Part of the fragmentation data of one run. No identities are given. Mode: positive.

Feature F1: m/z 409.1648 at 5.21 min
mass/charge: 208.9460, 233.8951, 235.1386, 246.8846, 249.1161, 250.9603, 254.8469, 256.8955, 262.0681, 274.8893, 276.8860, 279.9077, 285.0354, 289.1189, 292.9072, 297.9053, 299.1948, 304.3357, 306.3806, 310.9202, 312.9313, 328.3810, 328.8897, 328.9380, 332.3891, 334.8664, 350.8682, 352.3759, 352.8746, 357.2305, 359.3816, 368.8779, 370.8847, 375.8844, 407.2457, 409.1657
Abund: 18, 16, 22, 19, 20, 17, 27, 19, 17, 30, 30, 19, 18, 17, 46, 22, 17, 21, 16, 19, 26, 20, 20, 18, 19, 22, 18, 19, 33, 22, 19, 50, 58, 19, 17, 100

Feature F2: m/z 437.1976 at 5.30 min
mass/charge: 154.9293, 198.1066, 221.8668, 229.0866, 244.9170, 252.9093, 277.1543, 283.8606, 297.8984, 303.1187, 308.1563, 309.8250, 312.8344, 323.2296, 328.8861, 331.2073, 332.9881, 333.8929, 336.8999, 346.3756, 351.1740, 354.8307, 356.8695, 360.8663, 365.3712, 366.8754, 377.3792, 378.3618, 381.3563, 390.8662, 394.8509, 398.8234, 402.8398, 408.2464, 412.3178, 437.1959
Abund: 21, 31, 28, 22, 23, 19, 30, 25, 22, 19, 20, 35, 20, 25, 24, 19, 25, 21, 21, 26, 22, 27, 27, 21, 28, 30, 21, 24, 26, 21, 20, 21, 20, 26, 20, 100

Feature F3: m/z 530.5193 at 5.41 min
mass/charge: 147.1181, 153.0031, 185.1327, 187.1147, 228.0876, 267.9352, 268.9689, 278.9662, 305.0652, 327.0299, 328.8644, 337.3932, 354.8834, 379.8110, 386.8011, 386.8805, 386.9890, 395.4799, 399.2846, 401.7979, 405.3442, 412.8474, 418.3449, 424.8381, 427.3194, 432.8210, 432.8542, 433.8402, 434.8605, 437.1992, 439.7715, 440.8281, 441.4927, 465.8650, 483.0352, 483.3283
Abund: 48, 47, 41, 57, 55, 41, 53, 54, 38, 38, 44, 38, 60, 46, 40, 45, 40, 44, 37, 53, 48, 37, 57, 37, 59, 38, 57, 49, 49, 100, 38, 54, 55, 63, 41, 48

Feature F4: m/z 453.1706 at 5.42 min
mass/charge: 124.0065, 227.0518, 232.0239, 239.0919, 251.9133, 303.3712, 310.2701, 311.8426, 313.8596, 316.8637, 317.8564, 327.8799, 329.8468, 330.8307, 332.8704, 334.8282, 339.1722, 343.0243, 349.8735, 350.8682, 352.8916, 356.9033, 360.2385, 361.7813, 364.8616, 370.8831, 377.1317, 385.8818, 388.8823, 398.8632, 403.8470, 412.8393, 416.1294, 416.8645, 428.8636, 446.8489
Abund: 63, 48, 77, 59, 68, 57, 64, 38, 84, 61, 61, 80, 80, 54, 62, 70, 54, 51, 58, 65, 64, 58, 56, 56, 59, 100, 46, 75, 56, 51, 67, 38, 57, 44, 62, 62

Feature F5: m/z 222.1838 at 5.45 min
mass/charge: 97.9905, 101.9509, 105.0724, 109.1027, 116.9319, 118.9159, 122.9497, 125.9377, 130.9401, 134.9435, 135.1015, 135.9426, 138.9313, 138.9665, 140.9603, 150.9555, 152.9577, 153.9079, 153.9524, 158.9706, 160.8988, 168.9699, 174.9092, 174.9882, 176.1115, 176.9836, 178.9701, 180.9444, 186.0219, 188.9733, 191.9451, 192.8975, 194.9889, 199.0658, 200.9469, 214.9200
Abund: 22, 24, 22, 38, 50, 42, 62, 21, 16, 26, 29, 51, 26, 21, 66, 46, 27, 19, 19, 100, 21, 14, 15, 25, 26, 67, 17, 24, 25, 21, 32, 31, 28, 24, 28, 26

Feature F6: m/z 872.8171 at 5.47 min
mass/charge: 101.0728, 113.0712, 136.0725, 140.0714, 189.0739, 201.1209, 215.1415, 232.1634, 281.1603, 288.1384, 306.1479, 319.0924, 343.2013, 453.2749, 462.2576, 462.3407, 463.2760, 575.3643, 576.3624, 603.7716, 616.3950, 640.3807, 689.3961, 722.4175, 725.4087, 740.4191, 771.0891, 788.7130, 793.4614, 816.7986, 847.9698, 848.9611, 849.9763, 851.4797, 866.8040, 871.3040
Abund: 45, 27, 28, 25, 52, 26, 30, 26, 28, 26, 40, 26, 100, 30, 85, 26, 25, 26, 28, 35, 28, 27, 31, 29, 25, 28, 33, 33, 30, 27, 28, 31, 32, 30, 31, 39

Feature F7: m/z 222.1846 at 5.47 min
mass/charge: 97.9649, 101.9526, 116.9313, 119.9621, 122.9560, 134.9438, 136.0842, 138.9477, 138.9665, 140.9586, 146.9106, 148.9609, 149.0119, 152.9499, 153.0105, 153.9079, 156.9498, 158.0513, 158.1539, 158.8831, 158.9232, 158.9722, 162.9374, 163.9756, 164.9199, 169.9518, 170.9637, 176.9838, 177.9784, 182.9000, 183.9512, 189.9896, 190.9207, 194.9928, 198.9507, 213.9437
Abund: 29, 60, 66, 42, 40, 100, 16, 24, 28, 27, 39, 36, 42, 41, 8, 28, 40, 5, 14, 22, 39, 70, 26, 28, 42, 30, 66, 61, 41, 37, 42, 24, 40, 27, 29, 40

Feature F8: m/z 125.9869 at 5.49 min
mass/charge: 115.9655, 120.9407
Abund: 35, 100

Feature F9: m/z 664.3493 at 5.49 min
mass/charge: 99.0255, 137.0936, 146.0940, 187.1459, 188.1452, 189.1511, 214.9842, 215.1405, 216.1180, 242.1574, 276.1314, 282.1798, 343.1963, 344.1996, 408.2102, 437.2751, 459.7895, 462.2551, 508.1049, 509.1238, 509.2675, 541.7563, 548.9089, 561.7875, 566.7988, 568.8000, 572.8083, 575.3165, 587.1195, 590.7756, 622.1797, 627.0791, 638.8153, 644.1129, 652.2554, 661.9791
Abund: 33, 26, 24, 100, 22, 23, 27, 58, 22, 29, 26, 28, 73, 27, 20, 34, 40, 21, 34, 33, 39, 35, 24, 38, 33, 28, 27, 46, 27, 24, 29, 21, 21, 28, 30, 23

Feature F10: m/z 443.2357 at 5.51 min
mass/charge: 124.9702, 135.0021, 137.0587, 167.0069, 184.9432, 195.0846, 203.0249, 205.0746, 214.9376, 251.9007, 258.9106, 288.8753, 292.8533, 296.8809, 297.8366, 298.8851, 327.8979, 330.9176, 331.1361, 332.3129, 336.2245, 340.3167, 362.8610, 366.3571, 376.8381, 378.8497, 379.3419, 384.8622, 399.1805, 400.1764, 422.3354, 427.2125, 435.2175, 437.8288, 441.3046, 443.2363
Abund: 4, 4, 3, 4, 4, 4, 5, 3, 4, 5, 3, 5, 5, 5, 3, 4, 4, 4, 6, 5, 3, 3, 7, 5, 3, 3, 4, 4, 7, 3, 5, 3, 4, 5, 4, 100

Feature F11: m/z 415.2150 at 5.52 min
mass/charge: 104.0630, 112.0472, 113.0437, 119.0854, 120.0872, 129.1028, 133.0632, 135.0820, 141.0553, 151.0767, 236.9885, 257.8836, 262.8773, 264.2764, 272.2822, 272.8966, 283.9780, 284.8943, 285.8626, 298.8920, 302.8871, 308.9289, 312.8485, 315.0701, 316.8495, 318.8685, 320.9069, 325.8793, 329.8902, 330.2120, 334.8683, 348.8729, 353.8831, 355.8626, 360.8620, 368.8794
Abund: 16, 16, 15, 100, 19, 16, 18, 57, 20, 14, 19, 16, 18, 13, 20, 15, 13, 17, 19, 14, 15, 18, 16, 14, 14, 18, 18, 16, 15, 22, 15, 17, 17, 19, 14, 20

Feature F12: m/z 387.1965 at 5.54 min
mass/charge: 87.0195, 101.0639, 129.0658, 148.9925, 157.0820, 175.0168, 175.1251, 176.0196, 181.0280, 183.1127, 193.0281, 215.9541, 227.0469, 228.0516, 230.9429, 231.0793, 232.0889, 247.8863, 250.9382, 260.8998, 264.2602, 275.0695, 277.0814, 282.8623, 283.1234, 286.8628, 298.9195, 310.9074, 312.9099, 318.8827, 325.3513, 331.1326, 332.1341, 334.8683, 350.8794, 352.8804
Abund: 5, 4, 4, 6, 4, 100, 5, 9, 8, 5, 8, 4, 19, 4, 4, 23, 4, 5, 4, 5, 5, 16, 5, 5, 9, 4, 6, 4, 7, 5, 6, 27, 7, 4, 4, 4

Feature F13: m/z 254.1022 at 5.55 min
mass/charge: 96.0244, 98.9740, 101.0579, 107.0894, 118.0051, 131.0062, 134.0349, 147.0771, 147.1185, 152.9465, 154.9427, 156.0485, 158.9332, 173.9367, 174.9540, 188.0251, 194.9077, 194.9678, 195.9089, 196.9095, 200.9261, 203.9135, 212.9464, 216.9057, 216.9471, 217.9475, 218.9345, 220.9458, 221.9320, 230.9312, 231.9255, 232.9251, 234.9338, 235.9388, 238.9134, 239.9481
Abund: 45, 39, 41, 37, 36, 38, 44, 39, 55, 70, 36, 43, 73, 51, 41, 39, 52, 38, 47, 40, 46, 40, 41, 49, 53, 53, 52, 45, 39, 86, 41, 38, 100, 36, 37, 61

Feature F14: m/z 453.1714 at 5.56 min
mass/charge: 147.1230, 208.0465, 224.9277, 236.2048, 237.1417, 281.8958, 282.2768, 286.9404, 288.8990, 293.9374, 302.8273, 304.8671, 316.8991, 321.1006, 321.8536, 322.8719, 323.8919, 334.8464, 337.9052, 354.8759, 358.8611, 367.9206, 370.8889, 375.1979, 380.8473, 382.8307, 387.8391, 388.9019, 389.8877, 395.1357, 396.8506, 398.8874, 410.8764, 414.8515, 417.8607, 453.1652
Abund: 39, 41, 45, 33, 33, 53, 38, 42, 50, 43, 35, 34, 41, 35, 40, 41, 33, 36, 38, 33, 36, 43, 41, 33, 46, 47, 35, 38, 35, 39, 41, 41, 41, 34, 34, 100

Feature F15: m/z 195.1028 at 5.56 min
mass/charge: 95.0488, 96.0537, 100.9539, 110.0088, 116.9320, 120.9626, 121.0298, 134.9471, 138.9519, 139.0392, 143.9442, 150.0633, 152.9588, 156.9631, 169.9440, 170.9157, 170.9610, 172.9904, 174.9736, 175.0013, 176.9841, 192.9860
Abund: 53, 25, 23, 19, 18, 27, 100, 33, 26, 24, 25, 17, 10, 48, 27, 27, 41, 10, 24, 28, 26, 30

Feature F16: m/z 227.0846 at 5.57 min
mass/charge: 90.9714, 107.0863, 109.0985, 114.0341, 116.9320, 116.9535, 117.9975, 127.0120, 128.9573, 128.9935, 134.9397, 137.1332, 141.0600, 143.9977, 145.0039, 145.9329, 149.0654, 159.9435, 160.9746, 162.0064, 164.9250, 168.9569, 170.9677, 172.0755, 173.0925, 173.9551, 174.9882, 181.0770, 184.9675, 186.9713, 191.9395, 196.9179, 200.9444, 201.9431, 203.0220, 221.0227
Abund: 35, 44, 39, 39, 39, 39, 34, 39, 36, 61, 33, 42, 39, 34, 39, 31, 45, 31, 35, 40, 100, 31, 45, 61, 36, 42, 30, 46, 44, 41, 52, 42, 51, 38, 36, 33

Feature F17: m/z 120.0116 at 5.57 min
mass/charge: 97.9885, 106.0700, 116.9341
Abund: 69, 100, 58

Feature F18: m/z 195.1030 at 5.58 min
mass/charge: 93.0388, 94.0397, 95.0513, 96.0537, 115.0244, 116.9341, 117.9262, 121.0288, 122.0265, 122.0419, 122.9604, 134.9397, 136.9375, 138.0905, 138.9559, 139.9536, 140.9584, 141.0009, 149.0581, 156.9628, 174.9760, 177.9014, 188.9705, 195.1068
Abund: 19, 11, 27, 11, 4, 70, 21, 100, 17, 12, 7, 13, 13, 18, 13, 15, 11, 16, 16, 20, 27, 14, 15, 9

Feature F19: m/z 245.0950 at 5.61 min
mass/charge: 96.0244, 98.9769, 105.0316, 107.0853, 110.9753, 112.9908, 114.0341, 119.0865, 124.0353, 124.9927, 132.0344, 135.0808, 138.0367, 140.9867, 142.0483, 154.0463, 155.0042, 156.0423, 161.0453, 163.0619, 164.0622, 164.9071, 173.0130, 178.0584, 179.0660, 181.0713, 186.9378, 191.0389, 203.0258, 205.9505, 209.0514, 209.9396, 227.0475, 227.2558, 230.9248, 231.9255
Abund: 11, 35, 12, 63, 20, 11, 18, 33, 12, 17, 10, 100, 13, 13, 13, 12, 29, 20, 11, 15, 12, 10, 16, 11, 11, 28, 10, 20, 14, 11, 18, 11, 13, 12, 20, 11

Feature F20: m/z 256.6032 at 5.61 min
mass/charge: 96.0225, 98.9761, 105.0683, 107.0839, 119.0850, 120.0341, 123.9112, 128.9867, 131.0426, 132.0333, 134.1018, 135.0806, 138.0343, 147.0373, 151.0425, 156.0436, 160.0478, 161.1008, 165.9310, 169.0564, 172.0677, 178.0599, 178.9116, 184.9405, 186.9269, 191.9395, 194.9095, 195.9194, 198.9170, 207.0140, 211.0108, 221.9320, 222.9367, 233.9164, 235.0135, 252.9494
Abund: 17, 17, 17, 49, 30, 17, 18, 25, 17, 29, 18, 100, 16, 19, 16, 16, 18, 17, 18, 17, 23, 47, 16, 18, 16, 21, 17, 16, 37, 33, 18, 18, 17, 16, 16, 38

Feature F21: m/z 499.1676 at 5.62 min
mass/charge: 94.9839, 98.9760, 120.0886, 124.9954, 143.0039, 161.0074, 185.0137, 222.1226, 230.0606, 231.0216, 233.0492, 251.0610, 259.0644, 261.0735, 265.0677, 277.0739, 278.0816, 289.0817, 295.0817, 300.1181, 320.0898, 337.0995, 337.8759, 365.0905, 384.0973, 408.8538, 409.3288, 424.8340, 437.1959, 438.1978, 439.1996, 448.8622, 453.1620, 471.1761, 472.1793, 485.8183
Abund: 13, 22, 13, 36, 58, 22, 40, 12, 11, 16, 36, 36, 17, 22, 13, 47, 18, 12, 15, 12, 13, 13, 12, 31, 12, 13, 11, 11, 100, 18, 17, 12, 28, 12, 11, 15

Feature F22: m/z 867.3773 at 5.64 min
mass/charge: 101.0711, 102.0527, 120.0864, 135.0761, 159.0939, 160.0970, 187.1080, 187.1447, 202.0845, 210.0925, 225.1127, 226.1202, 232.1664, 259.1092, 275.0147, 295.1978, 309.1213, 343.6917, 436.1522, 437.1973, 451.3110, 453.1700, 454.1740, 455.1759, 456.1608, 457.7434, 522.2662, 548.3122, 571.7847, 617.7991, 687.9024, 707.2878, 727.7154, 759.4999, 776.7086, 854.8571
Abund: 11, 8, 9, 7, 9, 8, 10, 10, 10, 9, 7, 9, 7, 8, 10, 9, 11, 10, 7, 16, 9, 100, 57, 27, 8, 7, 7, 7, 7, 8, 8, 10, 10, 11, 7, 8

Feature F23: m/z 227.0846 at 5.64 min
mass/charge: 101.9482, 108.0864, 112.9908, 114.9604, 116.0041, 116.9320, 119.0853, 119.9752, 134.9397, 140.9820, 143.9978, 160.9908, 161.9608, 163.9373, 169.0501, 173.9278, 177.0636, 181.0143, 181.0743, 182.9404, 183.9998, 184.0241, 184.8809, 184.9779, 186.9269, 186.9650, 187.9460, 188.9705, 191.9395, 194.9178, 200.9460, 206.0619, 207.9862, 209.9771, 212.9464, 223.8842
Abund: 34, 100, 52, 38, 41, 36, 60, 58, 47, 43, 43, 75, 51, 44, 55, 57, 49, 55, 51, 54, 53, 37, 61, 54, 41, 45, 62, 44, 54, 53, 56, 53, 39, 48, 49, 45

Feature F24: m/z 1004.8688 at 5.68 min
mass/charge: 136.0818, 174.0942, 187.1474, 229.1348, 265.1280, 283.1321, 284.1347, 295.1078, 343.2160, 344.1990, 368.1917, 414.1747, 415.1824, 416.1537, 416.1822, 446.2643, 459.2605, 513.2441, 514.2516, 515.2584, 569.8304, 635.9614, 701.3138, 702.2791, 717.6465, 811.7726, 847.2166, 857.4310, 858.3910, 861.6028, 867.5834, 872.0032, 880.6459, 943.9947, 945.0272, 948.5867
Abund: 21, 19, 20, 17, 17, 28, 17, 23, 19, 11, 18, 100, 29, 10, 10, 12, 14, 18, 21, 13, 16, 11, 28, 14, 18, 14, 11, 16, 19, 14, 17, 13, 20, 24, 12, 14

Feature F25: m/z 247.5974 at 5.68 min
mass/charge: 91.0511, 107.0853, 112.9802, 119.0857, 124.9925, 128.9909, 129.0274, 133.0667, 134.9397, 135.0809, 140.0478, 140.9838, 142.0427, 143.0073, 145.0159, 150.0462, 155.0018, 156.0417, 158.9971, 168.9362, 169.0553, 178.0581, 181.0716, 182.9377, 191.0434, 191.9432, 191.9754, 200.9544, 203.9277, 205.0290, 214.9171, 227.0638, 232.9221, 234.9463, 240.9573, 241.9376
Abund: 20, 58, 20, 33, 29, 27, 24, 32, 20, 100, 22, 39, 22, 21, 19, 23, 22, 23, 21, 24, 22, 44, 20, 23, 33, 23, 19, 25, 19, 27, 21, 31, 19, 21, 22, 23

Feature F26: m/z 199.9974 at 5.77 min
mass/charge: 97.9412, 98.9780, 101.9482, 113.9597, 116.9277, 117.0224, 120.9538, 121.9474, 122.9489, 123.9489, 136.9422, 138.9592, 139.9509, 140.9587, 142.9359, 142.9621, 153.0253, 155.9615, 156.0684, 156.9598, 158.9709, 159.9733, 168.9686, 174.9755, 175.2173, 175.9710, 176.9823, 177.0715, 178.9755, 180.9217, 190.9235, 194.9150, 194.9984, 197.0129
Abund: 17, 18, 17, 13, 13, 4, 33, 15, 100, 13, 7, 29, 10, 57, 17, 15, 9, 11, 10, 25, 37, 11, 17, 32, 4, 25, 47, 6, 16, 12, 6, 14, 12, 13

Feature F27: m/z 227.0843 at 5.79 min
mass/charge: 95.0906, 97.9912, 98.9761, 105.0703, 105.9439, 107.0846, 110.9756, 114.0329, 123.0421, 124.9947, 128.9550, 131.9738, 132.0516, 132.9657, 135.0816, 137.9689, 138.0764, 141.0293, 142.9788, 143.0026, 146.9975, 149.0532, 156.9797, 159.0662, 160.0467, 160.1625, 160.9771, 169.0510, 172.0677, 185.1516, 192.9611, 194.9095, 201.9855, 205.9020, 208.1355, 209.0467
Abund: 37, 35, 32, 35, 29, 87, 77, 71, 37, 64, 31, 30, 28, 28, 100, 29, 30, 36, 31, 37, 31, 28, 29, 40, 29, 36, 30, 34, 36, 34, 38, 28, 28, 29, 28, 33

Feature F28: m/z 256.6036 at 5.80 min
mass/charge: 98.9749, 107.0841, 111.0194, 112.0303, 112.9918, 118.9203, 120.0341, 120.0494, 124.9902, 128.9962, 129.0366, 135.0815, 136.0888, 140.9887, 146.0170, 146.9999, 147.0361, 154.9640, 155.0013, 169.0522, 170.0114, 173.0155, 190.9840, 191.9395, 198.9226, 198.9704, 200.9290, 200.9516, 203.0209, 215.9658, 216.9311, 217.0669, 218.9329, 229.0204, 234.9358, 248.9465
Abund: 60, 54, 30, 27, 45, 26, 30, 28, 27, 28, 35, 100, 27, 37, 27, 27, 27, 31, 30, 45, 30, 27, 28, 28, 27, 30, 56, 41, 28, 27, 33, 28, 27, 26, 51, 28

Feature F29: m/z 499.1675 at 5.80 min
mass/charge: 136.9930, 144.9776, 155.0034, 185.0139, 203.0237, 205.0034, 209.0449, 215.0381, 217.0511, 231.0212, 233.0458, 234.0534, 235.0653, 248.0744, 249.0264, 251.0629, 261.0574, 269.0780, 277.0796, 293.0727, 299.9285, 307.0899, 311.2664, 319.0887, 323.1974, 337.0998, 355.1073, 355.3672, 365.0960, 366.1019, 366.2543, 378.8846, 404.8155, 453.1532, 454.1652, 471.1711
Abund: 53, 32, 70, 60, 55, 37, 34, 36, 36, 59, 100, 35, 35, 36, 38, 85, 36, 48, 42, 64, 33, 42, 34, 71, 34, 44, 49, 38, 72, 77, 32, 34, 35, 44, 38, 39

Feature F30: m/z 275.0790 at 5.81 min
mass/charge: 102.9635, 105.0316, 107.0858, 110.9754, 114.0343, 117.9997, 119.0875, 120.0232, 127.0142, 135.0810, 136.0865, 140.9869, 142.0332, 142.9574, 144.9568, 146.9975, 147.0409, 160.0481, 169.0333, 169.0537, 170.0527, 178.0554, 180.9501, 185.0124, 186.9650, 191.0747, 193.0744, 193.9732, 205.0604, 209.0519, 225.0232, 233.0485, 250.9398, 252.9283, 261.9231, 269.9163
Abund: 21, 29, 43, 18, 22, 23, 21, 22, 19, 78, 18, 18, 19, 18, 24, 18, 20, 19, 19, 100, 20, 31, 27, 35, 24, 21, 20, 28, 18, 19, 20, 21, 19, 26, 19, 18

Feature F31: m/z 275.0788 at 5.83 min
mass/charge: 84.9672, 105.0703, 107.0836, 111.9819, 112.9908, 123.0399, 133.1057, 134.0326, 135.0809, 136.9921, 152.9505, 156.0408, 159.9258, 160.0467, 162.9362, 169.0563, 170.0607, 174.9408, 185.0128, 195.9138, 196.9151, 210.0617, 212.0761, 212.9364, 214.9161, 218.9977, 227.0848, 228.9601, 230.9383, 234.9544, 237.0467, 242.9168, 251.0562, 260.9384, 264.0079, 270.9309
Abund: 17, 18, 71, 16, 16, 17, 17, 23, 100, 18, 24, 22, 23, 31, 21, 45, 17, 16, 23, 16, 17, 18, 17, 24, 27, 17, 19, 21, 16, 19, 19, 16, 17, 19, 18, 16

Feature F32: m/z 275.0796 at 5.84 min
mass/charge: 98.9750, 107.0855, 110.9732, 114.0341, 124.9902, 131.0016, 134.9437, 135.0815, 140.9632, 140.9883, 147.0385, 150.0479, 152.9810, 156.0424, 158.9332, 160.0442, 169.0557, 172.9643, 178.0581, 180.9458, 185.0222, 186.0165, 191.0142, 209.9598, 211.9881, 212.9521, 218.9358, 223.0274, 234.9341, 235.9358, 243.8980, 249.0234, 249.0757, 252.9695, 269.9261, 273.1663
Abund: 34, 75, 15, 16, 17, 16, 24, 100, 16, 17, 15, 17, 16, 33, 20, 18, 37, 19, 19, 32, 17, 16, 18, 17, 26, 27, 18, 16, 17, 19, 17, 21, 18, 18, 21, 16

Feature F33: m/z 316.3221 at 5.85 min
mass/charge: 102.0225, 106.0855, 107.0869, 109.0985, 124.9836, 134.9426, 135.0820, 140.9891, 146.9154, 162.9171, 162.9349, 169.0527, 172.9460, 174.9987, 186.9324, 188.0224, 194.9056, 199.0686, 204.9521, 206.8941, 212.9174, 214.9171, 216.9233, 222.9026, 222.9442, 227.9344, 230.9459, 233.0466, 239.0334, 240.9048, 242.8300, 249.8989, 258.9106, 278.8831, 294.9550, 316.3255
Abund: 49, 100, 38, 36, 35, 39, 45, 43, 46, 34, 43, 45, 33, 42, 45, 71, 51, 30, 45, 39, 48, 38, 53, 47, 36, 40, 52, 31, 40, 48, 38, 50, 36, 43, 34, 58

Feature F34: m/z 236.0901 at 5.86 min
mass/charge: 98.9770, 104.9908, 107.0861, 108.0927, 110.9739, 121.0348, 124.9947, 125.0259, 132.0447, 134.9397, 135.0811, 137.0424, 140.9866, 144.9560, 147.0409, 152.9465, 155.0507, 156.9748, 159.9863, 160.0442, 169.0475, 171.0068, 172.1303, 181.0797, 183.0292, 190.1378, 191.9480, 193.9457, 194.9651, 199.9214, 200.9515, 213.9350, 216.9321, 218.9358, 219.0654, 231.9512
Abund: 38, 22, 100, 18, 19, 23, 23, 21, 24, 17, 43, 17, 21, 23, 25, 22, 19, 18, 18, 20, 22, 20, 20, 23, 19, 19, 21, 27, 18, 26, 46, 25, 21, 22, 21, 21

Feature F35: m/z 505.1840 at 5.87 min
mass/charge: 119.0889, 135.0784, 169.0397, 184.0754, 195.0123, 233.0497, 234.8975, 253.8883, 257.0821, 265.0243, 275.0840, 303.1252, 305.0583, 314.0007, 318.8614, 319.0782, 329.8902, 337.3603, 340.3167, 343.9427, 350.8421, 350.8831, 352.8804, 357.8627, 367.9054, 370.8851, 376.9192, 397.3503, 405.0478, 416.8280, 422.8305, 436.6844, 437.1253, 437.1960, 438.2016, 503.3117
Abund: 47, 17, 21, 20, 20, 35, 27, 17, 21, 16, 17, 17, 18, 22, 24, 25, 18, 16, 18, 25, 17, 16, 23, 16, 28, 16, 17, 17, 20, 16, 19, 22, 17, 100, 85, 21

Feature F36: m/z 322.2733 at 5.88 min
mass/charge: 112.9866, 116.9600, 120.0886, 126.9559, 134.0306, 135.0778, 136.0853, 136.9900, 147.0457, 152.9465, 155.0013, 160.0416, 172.8910, 182.1928, 185.0132, 192.9639, 206.0448, 208.9862, 213.0655, 214.8880, 216.8910, 218.9505, 232.9312, 234.8640, 234.9250, 238.9534, 244.8874, 252.9157, 254.9199, 254.9549, 261.8555, 269.0603, 270.9211, 272.8954, 290.8915, 299.9097
Abund: 33, 45, 38, 40, 100, 52, 36, 46, 75, 36, 50, 49, 50, 47, 46, 38, 42, 43, 41, 54, 38, 38, 60, 51, 35, 39, 46, 60, 42, 48, 54, 45, 43, 50, 50, 43

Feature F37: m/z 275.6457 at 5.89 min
mass/charge: 107.0845, 110.9774, 133.0414, 134.0326, 134.9419, 135.0824, 136.0795, 143.0002, 152.9507, 154.9665, 155.0235, 155.9193, 156.0428, 156.9847, 160.0479, 163.0569, 177.0883, 178.0596, 180.9495, 188.9377, 188.9760, 198.9613, 200.9713, 203.0306, 204.9179, 207.0115, 212.9174, 214.0020, 215.8869, 221.9142, 234.9006, 234.9508, 248.9403, 251.0580, 253.9327, 259.9596
Abund: 56, 63, 35, 33, 60, 100, 38, 52, 51, 37, 34, 36, 75, 32, 33, 35, 32, 45, 47, 34, 35, 59, 33, 37, 39, 33, 34, 36, 38, 57, 36, 62, 54, 73, 33, 33

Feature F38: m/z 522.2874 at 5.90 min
mass/charge: 119.0896, 137.0983, 147.1109, 159.1165, 163.1433, 177.0583, 184.0727, 203.1837, 236.1314, 254.8755, 264.0662, 268.2905, 270.8719, 291.1733, 308.8729, 314.3393, 333.0680, 337.2792, 338.2895, 341.2315, 360.3329, 371.3183, 373.8076, 386.8364, 387.2475, 388.0857, 399.1812, 411.4979, 414.8475, 422.2782, 429.3500, 438.2120, 438.8497, 458.7829, 496.9959, 498.8123
Abund: 33, 36, 38, 39, 25, 27, 53, 29, 28, 48, 41, 28, 37, 28, 28, 39, 27, 100, 27, 24, 25, 46, 24, 25, 29, 41, 26, 51, 28, 25, 35, 30, 29, 38, 25, 38

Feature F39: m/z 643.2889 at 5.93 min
mass/charge: 158.9583, 177.0030, 187.1120, 203.0504, 209.1100, 242.1884, 265.0117, 283.0186, 285.0220, 286.9875, 287.2472, 301.0049, 332.0916, 357.0628, 361.2798, 379.2953, 390.8471, 401.1160, 401.2670, 415.8493, 446.2643, 461.2061, 463.2246, 464.2285, 467.1933, 468.0497, 481.2291, 482.2306, 495.1918, 524.9941, 526.8106, 527.1441, 537.1201, 551.1913, 575.2115, 643.2860
Abund: 14, 11, 14, 10, 9, 10, 14, 53, 10, 9, 11, 10, 12, 14, 26, 9, 9, 9, 13, 9, 14, 9, 100, 21, 9, 10, 21, 11, 9, 13, 11, 11, 10, 10, 13, 84

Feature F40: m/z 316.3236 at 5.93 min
mass/charge: 106.0857, 107.0873, 115.9805, 135.0797, 136.9352, 158.9285, 180.9425, 186.9197, 194.9122, 201.9120, 204.9321, 210.9588, 212.9203, 212.9493, 216.0565, 220.9724, 240.9820, 244.8718, 248.9434, 251.9165, 254.2816, 254.9009, 259.0419, 260.9008, 262.8999, 268.9102, 269.9065, 272.2921, 278.9037, 280.9042, 295.9471, 298.3102, 298.9092, 299.7941, 300.9358, 316.3219
Abund: 18, 16, 19, 23, 15, 36, 22, 25, 22, 19, 18, 19, 23, 30, 20, 21, 22, 18, 21, 31, 17, 16, 16, 17, 17, 30, 17, 20, 21, 17, 19, 45, 18, 17, 23, 100

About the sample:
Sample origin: Homo sapiens
Acquired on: maXis
Method: maXis qTOF, positive mode
Extract: ethyl acetate then methanol
Material: sputum
Clinical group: cystic fibrosis
Project: 4y longitudinal
Accession: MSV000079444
